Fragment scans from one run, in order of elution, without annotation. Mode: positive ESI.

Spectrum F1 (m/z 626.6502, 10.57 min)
above 70% of base peak	623.0324
30-70%	624.0355
10-30%	541.0119
below 10%	393.9753 414.9774 456.9869 476.9953 477.9956 478.9929 540.0098 542.0051 559.0219 622.0288 625.0339

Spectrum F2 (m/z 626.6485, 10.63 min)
above 70% of base peak	623.0306
30-70%	624.0342
10-30%	541.0073
below 10%	475.9930 476.9945 477.9926 478.9979 540.0026 542.0108 559.0214 622.0305 625.0368

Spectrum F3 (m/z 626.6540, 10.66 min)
above 70% of base peak	623.0312
30-70%	624.0347
10-30%	541.0082
below 10%	456.9848 477.9951 478.9926 540.0073 542.0085 559.0191 622.0325 625.0334

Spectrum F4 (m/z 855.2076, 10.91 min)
above 70% of base peak	855.2055
10-30%	299.0643 355.0666 356.0748 357.0660
below 10%	73.0474 190.9040 285.0110 301.0600 359.0255 360.0388 361.0274 371.0959 372.1045 373.0855 374.0912

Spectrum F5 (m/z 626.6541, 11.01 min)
above 70% of base peak	623.0308 624.0323
10-30%	541.0106
below 10%	393.9697 394.9743 477.9908 478.9900 540.0050 542.0117 559.0256 622.0247 625.0358

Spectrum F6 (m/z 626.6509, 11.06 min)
above 70% of base peak	623.0318 624.0347
10-30%	541.0054
below 10%	414.9771 415.9775 456.9949 476.9962 477.9868 478.9943 479.9893 540.0062 542.0103 559.0189 560.0217 622.0314 625.0368

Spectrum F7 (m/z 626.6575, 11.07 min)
above 70% of base peak	623.0317
30-70%	624.0343
10-30%	541.0082
below 10%	247.9333 287.9501 331.9575 393.9686 394.9732 415.9724 456.9951 475.9963 476.9959 477.9918 478.9925 540.0034 542.0099 559.0181 560.0201 625.0376

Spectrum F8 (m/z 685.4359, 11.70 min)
above 70% of base peak	685.4354

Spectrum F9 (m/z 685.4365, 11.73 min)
above 70% of base peak	685.4359

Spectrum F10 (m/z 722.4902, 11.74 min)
above 70% of base peak	685.4360
30-70%	607.3915
10-30%	495.2653 551.3292 552.3323 608.3932 663.4522 686.4390
below 10%	439.2032 496.2692 664.4587

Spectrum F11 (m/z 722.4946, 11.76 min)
above 70% of base peak	685.4368
30-70%	551.3265
10-30%	495.2675 496.2724 607.3920 608.3947 663.4569 686.4412
below 10%	439.2030 552.3347 664.4550

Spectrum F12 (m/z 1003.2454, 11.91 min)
above 70% of base peak	1003.2484
10-30%	355.0696
below 10%	299.0583 356.0675 359.0386 371.0991 373.0930

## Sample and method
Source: Camellia sinensis
Mass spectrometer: maXis
Preparation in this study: Tea brewed in hot water or dry leaves extracted in ethanol-water (FoodOmics protocol); C18 reversed-phase UHPLC, Bruker maXis Impact HD, ESI positive mode, MS and MS/MS.
Brand: Charleston tea Plantation
Strain: Green tea
Time: 1 minute brewing
Method: C18 RP-UHPLC, maXis Impact HD, ESI positive
Extract: ethanol-water (9:1)
Material: brewed tea beverage
Dataset: Sytem wide MS class 2018 Food group 5 tea
MassIVE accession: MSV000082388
